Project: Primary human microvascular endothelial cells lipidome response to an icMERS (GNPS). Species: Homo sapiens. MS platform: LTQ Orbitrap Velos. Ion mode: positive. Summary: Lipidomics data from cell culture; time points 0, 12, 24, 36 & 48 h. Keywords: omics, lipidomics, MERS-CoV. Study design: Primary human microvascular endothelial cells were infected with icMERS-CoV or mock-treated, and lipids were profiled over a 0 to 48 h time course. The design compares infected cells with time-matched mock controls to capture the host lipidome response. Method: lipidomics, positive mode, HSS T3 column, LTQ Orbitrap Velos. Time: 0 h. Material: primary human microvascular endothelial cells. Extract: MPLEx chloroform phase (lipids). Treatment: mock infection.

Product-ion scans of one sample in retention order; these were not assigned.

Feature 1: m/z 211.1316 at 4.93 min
mz = np.array([123.1548, 137.0676, 147.1211, 151.1537, 165.1453, 169.1276, 175.1258, 193.1359])
y = np.array([5, 4, 41, 11, 13, 10, 14, 100])

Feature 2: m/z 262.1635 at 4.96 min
mz = np.array([95.0790, 97.1052, 99.0842, 109.1020, 111.0646, 113.0895, 123.1056, 127.1570, 131.0812, 137.1604, 139.0980, 140.1660, 148.9988, 156.9967, 171.0807, 181.2003, 185.1610, 188.0966, 199.0877, 202.1653, 203.1699, 204.1722, 205.0986, 206.0375, 216.0739, 217.0491, 218.0905, 219.2183, 220.0548, 226.9237, 230.1517, 231.1310, 232.1909, 234.2545, 244.2020, 245.1330])
y = np.array([17, 30, 14, 24, 15, 12, 3, 15, 4, 6, 14, 3, 13, 3, 3, 3, 12, 7, 3, 8, 5, 5, 4, 6, 10, 100, 8, 5, 4, 48, 12, 4, 3, 7, 44, 87])

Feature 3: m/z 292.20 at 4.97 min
mz = np.array([101.1360, 113.0055, 115.1317, 131.1095, 164.1309, 169.1597, 187.1883, 189.1079, 208.2358, 209.1234, 210.0748, 218.2453, 219.1915, 221.2059, 222.1239, 229.2379, 232.2184, 233.1894, 234.1321, 236.2697, 246.1593, 247.2302, 250.2592, 256.2130, 257.1488, 260.2449, 264.2852, 273.2359, 274.2135, 275.1492])
y = np.array([5, 5, 7, 14, 3, 9, 5, 3, 4, 78, 28, 7, 3, 23, 14, 13, 5, 16, 7, 6, 7, 9, 3, 6, 8, 4, 4, 4, 70, 100])

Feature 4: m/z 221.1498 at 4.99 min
mz = np.array([99.0696, 125.1356, 139.1409, 149.1409, 151.0668, 161.1823, 163.1286, 165.0733, 175.2212, 177.1325, 179.1843, 193.1633, 203.1147])
y = np.array([100, 4, 5, 5, 7, 12, 21, 56, 10, 6, 14, 11, 82])

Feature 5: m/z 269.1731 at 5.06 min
mz = np.array([95.0848, 107.0850, 109.1006, 121.1006, 123.0799, 123.1163, 135.0800, 135.1164, 137.0956, 139.0748, 140.1429, 149.0956, 149.1315, 151.1111, 151.1475, 153.0904, 163.1475, 165.0903, 165.1631, 167.0681, 167.1060, 177.0900, 181.0850, 181.1579, 187.1474, 191.1423, 195.1003, 195.1375, 205.1581, 207.1372, 209.1528, 223.1684, 233.1524, 237.1449, 251.1632, 269.1711])
y = np.array([31, 15, 55, 19, 17, 49, 26, 15, 24, 30, 15, 16, 11, 11, 19, 46, 59, 25, 96, 22, 19, 10, 38, 19, 15, 19, 17, 11, 39, 15, 89, 17, 45, 10, 51, 100])

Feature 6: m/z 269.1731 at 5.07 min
mz = np.array([123.1060, 140.1714, 151.1178, 165.1956, 181.0954, 189.2441, 191.1757, 195.1452, 205.1798, 207.1590, 209.1848, 223.1548, 233.1600, 237.1873, 251.1789])
y = np.array([5, 3, 3, 4, 7, 6, 4, 6, 14, 5, 12, 13, 28, 4, 100])

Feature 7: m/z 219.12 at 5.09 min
mz = np.array([97.0829, 119.1227, 123.1521, 129.1462, 135.1101, 149.1373, 157.0835, 159.1652, 161.2115, 163.2082, 173.1048, 175.1470, 177.1745, 191.0659, 192.0968, 201.1411, 202.1784])
y = np.array([3, 3, 4, 7, 15, 14, 3, 12, 18, 11, 17, 17, 25, 19, 11, 100, 14])

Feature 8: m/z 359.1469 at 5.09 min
mz = np.array([91.0535, 105.0327, 123.0410, 275.1757, 276.1775, 302.1847, 303.1880, 343.2236])
y = np.array([66, 5, 3, 14, 8, 100, 61, 7])

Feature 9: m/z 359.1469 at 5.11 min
mz = np.array([91.0560, 97.0255, 105.0748, 109.0075, 123.0530, 127.0017, 129.0638, 145.0346, 189.0780, 197.0565, 201.0918, 219.0228, 231.0380, 233.1081, 237.2008, 249.0329, 251.0683, 267.0680, 271.1775, 285.1814, 302.1742, 303.1914, 341.1298])
y = np.array([29, 11, 7, 4, 6, 33, 4, 18, 4, 4, 4, 6, 9, 3, 3, 32, 100, 47, 7, 3, 59, 70, 42])

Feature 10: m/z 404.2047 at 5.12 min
mz = np.array([123.0890, 137.0726, 183.1079, 195.1341, 197.0627, 198.1706, 251.1890, 253.1581, 255.2181, 256.1469, 272.1454, 330.2185, 341.1629, 359.1185, 360.0556, 369.2088, 372.2171, 376.3397, 386.2812, 387.1547])
y = np.array([4, 4, 4, 3, 6, 4, 4, 8, 5, 5, 4, 11, 25, 100, 3, 7, 4, 6, 18, 95])

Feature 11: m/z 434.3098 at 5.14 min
mz = np.array([98.9801, 118.8615, 187.1878, 260.9082, 261.7393, 302.2700, 306.2561, 376.2574, 434.3112])
y = np.array([6, 7, 6, 6, 6, 6, 6, 100, 39])

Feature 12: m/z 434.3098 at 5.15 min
mz = np.array([123.1106, 225.0202, 249.9937, 271.6998, 293.8678, 307.1351, 337.2677, 359.3334, 371.3379, 374.0959, 376.2502, 377.2400, 381.9011, 389.1974, 390.3493, 392.2669, 399.3642, 404.0551, 416.1904, 417.2319, 425.6555])
y = np.array([4, 5, 5, 4, 4, 4, 4, 5, 9, 6, 100, 4, 12, 25, 5, 5, 5, 5, 39, 12, 16])

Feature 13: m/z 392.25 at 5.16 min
mz = np.array([308.1953, 374.2421, 392.2524])
y = np.array([100, 51, 51])

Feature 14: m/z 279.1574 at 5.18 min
mz = np.array([149.0386, 203.1767, 204.1956, 205.0665, 219.2024, 221.1355, 233.2017, 243.1842, 261.1909])
y = np.array([20, 3, 3, 100, 4, 11, 4, 4, 30])

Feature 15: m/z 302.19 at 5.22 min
mz = np.array([218.1227, 228.1263, 239.0921, 267.1067, 275.1540, 284.1976, 285.1218])
y = np.array([6, 6, 7, 9, 100, 7, 15])

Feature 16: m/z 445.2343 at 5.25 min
mz = np.array([123.0410, 137.0567, 138.0647, 139.0724, 140.0801, 151.0720, 153.0874, 167.1040, 177.0878, 179.1033, 181.0828, 183.0619, 193.1192, 195.0984, 197.0777, 197.1138, 235.1290, 237.1450, 239.1244, 253.1398, 255.1190, 255.1557, 297.1656, 311.1814, 313.1608, 325.1369, 353.1888, 355.1437, 355.1727, 371.2027, 385.1579, 385.2538, 445.2383])
y = np.array([9, 9, 3, 7, 4, 3, 2, 1, 2, 3, 32, 14, 2, 48, 4, 5, 2, 10, 21, 49, 8, 3, 10, 16, 24, 2, 2, 2, 2, 41, 2, 9, 100])

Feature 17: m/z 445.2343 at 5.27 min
mz = np.array([122.9945, 136.9878, 139.0123, 140.1154, 181.0228, 183.0509, 195.0596, 197.1399, 209.1286, 237.0955, 239.1092, 253.0783, 255.2043, 297.1191, 311.1805, 313.1565, 329.1875, 353.1544, 371.1581, 385.1875, 387.2740, 413.1551, 415.1393, 427.2039, 428.2768, 429.1807])
y = np.array([6, 16, 3, 4, 28, 7, 69, 9, 3, 10, 16, 60, 14, 8, 39, 38, 4, 5, 100, 23, 5, 4, 10, 14, 6, 12])

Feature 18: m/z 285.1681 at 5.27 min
mz = np.array([93.0690, 95.0848, 97.0641, 107.0849, 109.0640, 109.1003, 121.1004, 123.0798, 123.1161, 135.0796, 135.1161, 137.0591, 151.0746, 151.1473, 153.0900, 155.0695, 160.9762, 161.1316, 163.0743, 165.0547, 165.0904, 169.0850, 175.1477, 179.0697, 183.0644, 193.0852, 197.0798, 203.1419, 211.0955, 211.1684, 221.1522, 222.9676, 223.1684, 239.1631, 249.1460, 267.1573])
y = np.array([6, 10, 6, 13, 8, 7, 13, 16, 12, 9, 6, 25, 31, 25, 8, 12, 6, 7, 13, 6, 20, 13, 12, 13, 21, 6, 34, 11, 9, 15, 22, 8, 8, 100, 21, 46])

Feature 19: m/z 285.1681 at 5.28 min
mz = np.array([123.1625, 155.1853, 167.1195, 169.1936, 183.1322, 197.1273, 211.1788, 221.2039, 223.1500, 225.1629, 229.1950, 239.2083, 243.1958, 249.1664, 253.1345, 267.1551, 268.1422])
y = np.array([4, 4, 8, 4, 4, 8, 4, 8, 4, 7, 3, 43, 3, 8, 4, 100, 10])

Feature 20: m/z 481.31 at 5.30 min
mz = np.array([99.0384, 123.1492, 137.1724, 139.1747, 141.0899, 157.1212, 179.2061, 181.1158, 197.1655, 215.1950, 277.1775, 291.2966, 293.2147, 295.1982, 307.3138, 335.3255, 349.2715, 351.1769, 353.3381, 369.1260, 387.1811, 393.3985, 405.2241, 407.4249, 421.3997, 422.4195, 423.3255, 425.1855, 436.4260, 449.2817, 451.3795, 462.4609, 463.3394, 464.3849, 472.2006, 473.1027])
y = np.array([8, 17, 4, 4, 5, 32, 5, 8, 4, 14, 4, 5, 4, 6, 5, 5, 5, 10, 7, 56, 74, 7, 83, 5, 17, 4, 64, 5, 6, 4, 7, 5, 58, 100, 4, 8])

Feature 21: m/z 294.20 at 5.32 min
mz = np.array([209.1774, 210.1533, 221.1571, 234.1410, 258.2971, 276.2791, 277.1646])
y = np.array([3, 6, 78, 3, 5, 26, 100])

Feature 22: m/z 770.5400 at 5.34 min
mz = np.array([169.0064, 312.1857, 337.3186, 390.4473, 394.1100, 395.2504, 398.3974, 447.0124, 474.2884, 486.1110, 511.2618, 542.1833, 559.0688, 567.5294, 581.1957, 584.3800, 585.5554, 617.4295, 629.6097, 645.2782, 666.9878, 671.6259, 710.7300, 713.3676, 717.6601, 723.4448, 725.4171, 733.2719, 735.7198, 740.2271, 741.2311, 743.9567, 746.2828, 751.9789, 752.9196, 753.6011])
y = np.array([6, 10, 9, 6, 9, 35, 6, 7, 7, 6, 6, 7, 8, 7, 8, 6, 7, 11, 19, 6, 14, 8, 7, 7, 9, 11, 9, 6, 13, 8, 36, 14, 15, 25, 39, 100])

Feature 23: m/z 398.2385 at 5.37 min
mz = np.array([295.1018, 297.2695, 310.2547, 324.3201, 338.3125, 340.2468, 351.2354, 352.2419, 353.2835, 366.2800, 379.3548, 380.2892, 381.2542, 389.6913])
y = np.array([10, 36, 15, 14, 15, 12, 32, 14, 21, 24, 16, 100, 51, 10])

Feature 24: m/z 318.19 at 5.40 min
mz = np.array([97.0479, 99.0972, 101.1359, 113.0483, 123.0692, 125.1503, 127.1010, 137.1151, 153.1763, 155.0569, 157.0639, 165.1053, 167.2136, 169.0560, 171.0927, 177.2031, 179.1291, 183.1888, 185.1969, 211.2112, 227.2005, 237.1891, 241.1541, 243.1220, 244.2206, 255.1470, 258.2411, 265.2438, 273.1992, 283.1380, 286.1913, 290.3534, 300.2447, 301.1612])
y = np.array([10, 14, 7, 24, 13, 8, 7, 9, 3, 3, 13, 7, 6, 9, 10, 4, 6, 8, 4, 3, 7, 4, 6, 5, 3, 24, 5, 4, 7, 32, 4, 3, 32, 100])

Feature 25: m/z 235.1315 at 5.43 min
mz = np.array([95.0485, 107.0486, 113.0591, 119.0851, 121.0280, 123.0799, 133.0644, 133.1006, 135.0798, 137.0957, 147.0802, 147.1163, 149.0592, 151.0746, 159.1161, 161.0591, 161.0956, 165.0904, 167.0698, 175.1112, 175.1475, 177.0904, 177.1268, 179.0698, 179.1060, 188.1424, 189.0905, 189.1269, 189.1638, 193.1219, 193.1581, 202.1218, 216.1376, 217.1216, 217.1571, 235.1326])
y = np.array([26, 5, 100, 8, 8, 16, 7, 7, 13, 7, 15, 6, 39, 11, 6, 6, 26, 6, 17, 15, 6, 7, 10, 16, 9, 5, 18, 28, 5, 7, 6, 14, 9, 40, 7, 37])

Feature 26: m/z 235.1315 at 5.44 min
mz = np.array([113.0656, 123.1035, 135.1110, 149.1442, 151.1713, 161.1433, 165.1342, 167.1049, 175.1206, 177.2301, 179.1060, 189.1768, 191.2013, 193.2438, 207.1473, 217.1261])
y = np.array([81, 4, 5, 4, 4, 5, 4, 35, 10, 10, 12, 14, 4, 8, 4, 100])

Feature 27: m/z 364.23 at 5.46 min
mz = np.array([99.1198, 111.1399, 113.1478, 123.1499, 157.1902, 167.1805, 169.0405, 171.1925, 194.2072, 229.2422, 234.1527, 280.2870, 283.2606, 290.1715, 291.1412, 292.1708, 295.2667, 301.2928, 303.3066, 304.2651, 306.3088, 307.2673, 308.3230, 318.2868, 319.2090, 322.3898, 328.3142, 329.2997, 332.1272, 346.2543, 347.2574])
y = np.array([7, 6, 24, 16, 3, 3, 3, 5, 3, 3, 5, 10, 4, 18, 3, 7, 4, 9, 5, 9, 7, 5, 14, 9, 13, 5, 5, 8, 3, 100, 35])

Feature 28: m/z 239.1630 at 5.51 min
mz = np.array([97.0835, 109.1041, 111.1427, 113.0780, 121.1233, 123.0847, 125.0715, 127.0190, 133.1379, 137.0878, 139.1286, 141.1471, 149.1669, 151.1459, 155.1076, 157.1248, 163.1377, 165.1179, 169.1783, 179.1607, 181.1171, 183.1416, 193.0908, 195.0659, 197.1966, 203.1042, 207.1338, 211.1420, 221.1438, 222.2463])
y = np.array([3, 5, 5, 7, 6, 14, 3, 4, 7, 5, 9, 5, 4, 6, 13, 5, 7, 5, 7, 25, 26, 5, 11, 3, 3, 22, 9, 15, 100, 3])

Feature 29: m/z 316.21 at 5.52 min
mz = np.array([102.0999, 123.0982, 128.1198, 176.1338, 184.1801, 216.1378, 253.1494, 255.1441, 260.1942, 271.2108, 281.1393, 298.2861, 299.1757])
y = np.array([100, 20, 3, 7, 14, 50, 10, 8, 5, 5, 7, 14, 34])

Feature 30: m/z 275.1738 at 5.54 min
mz = np.array([97.0789, 153.1685, 170.1467, 172.1655, 216.2226, 218.2737, 219.1958, 220.1854, 231.2703, 241.1652, 244.1731, 258.3165, 259.1496])
y = np.array([7, 5, 5, 6, 6, 4, 4, 22, 4, 16, 4, 39, 100])

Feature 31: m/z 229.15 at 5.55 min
mz = np.array([70.0588, 96.0976, 155.1875, 156.1118, 169.1587, 193.1843, 194.2014, 201.1815, 211.1611, 212.1757])
y = np.array([12, 81, 6, 43, 100, 7, 3, 3, 19, 7])

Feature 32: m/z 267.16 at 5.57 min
mz = np.array([121.0720, 123.0778, 127.0890, 137.0497, 139.1480, 147.1136, 151.0677, 167.0724, 169.0868, 189.1496, 193.1023, 197.1007, 203.1481, 207.2321, 209.1446, 211.1143, 221.1520, 225.1429, 231.1514, 235.1316, 239.2302, 249.1559])
y = np.array([6, 16, 7, 3, 4, 4, 4, 10, 13, 3, 4, 6, 6, 6, 22, 3, 13, 6, 15, 4, 3, 100])

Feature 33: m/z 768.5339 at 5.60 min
mz = np.array([351.2113, 355.1097, 374.1731, 375.3155, 376.3617, 377.2181, 392.4154, 393.3386, 398.9415, 467.2654, 531.3495, 585.4183, 622.3190, 627.6306, 630.6120, 694.0255, 707.4323, 720.4515, 736.9717, 750.5546, 751.4415, 768.5250])
y = np.array([4, 4, 8, 3, 16, 12, 32, 100, 8, 5, 3, 3, 3, 14, 3, 4, 3, 4, 5, 19, 43, 6])

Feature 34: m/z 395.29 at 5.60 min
mz = np.array([310.1994, 311.2042, 325.1958, 350.2048, 377.2506, 378.2640])
y = np.array([6, 10, 3, 4, 6, 100])

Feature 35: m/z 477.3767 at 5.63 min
mz = np.array([102.1024, 209.2072, 255.1804, 376.2642, 377.2811, 378.3372, 403.2942, 419.3937, 445.3325, 459.2934, 460.3208])
y = np.array([100, 4, 4, 27, 20, 8, 4, 3, 4, 9, 9])

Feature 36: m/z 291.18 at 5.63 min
mz = np.array([139.0721, 149.0591, 151.0721, 221.1501])
y = np.array([9, 5, 3, 100])

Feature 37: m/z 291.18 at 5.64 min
mz = np.array([149.1508, 151.1896, 163.1913, 169.1464, 179.0802, 209.1712, 221.1924, 231.1802, 233.1330, 234.1431, 235.1068, 245.2513, 249.1440, 255.2821, 273.1768, 274.1898])
y = np.array([5, 3, 3, 4, 11, 10, 100, 4, 9, 4, 35, 5, 4, 6, 49, 10])

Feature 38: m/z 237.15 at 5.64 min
mz = np.array([127.0720, 139.0721, 149.0591, 155.0669, 167.0669, 179.1058, 181.0488, 185.0774, 193.0851, 209.0799, 209.1502, 219.1372, 219.1738])
y = np.array([3, 17, 9, 9, 100, 4, 4, 4, 5, 24, 9, 24, 5])

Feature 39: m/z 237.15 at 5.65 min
mz = np.array([109.0735, 115.0683, 121.0712, 123.0841, 149.1304, 163.1129, 167.0500, 177.1268, 179.1246, 181.1457, 191.1552, 193.1357, 195.1171, 201.1234, 209.1234, 219.1176])
y = np.array([5, 11, 9, 5, 4, 5, 75, 9, 21, 5, 7, 4, 6, 6, 15, 100])

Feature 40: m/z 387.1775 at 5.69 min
mz = np.array([97.0409, 105.0670, 119.0510, 127.0204, 145.0733, 197.0764, 233.0233, 245.0940, 255.1408, 263.0657, 265.1043, 281.0762, 313.1777, 327.2931, 331.1068, 369.2168])
y = np.array([4, 100, 6, 16, 4, 3, 6, 3, 9, 15, 10, 47, 5, 7, 40, 7])
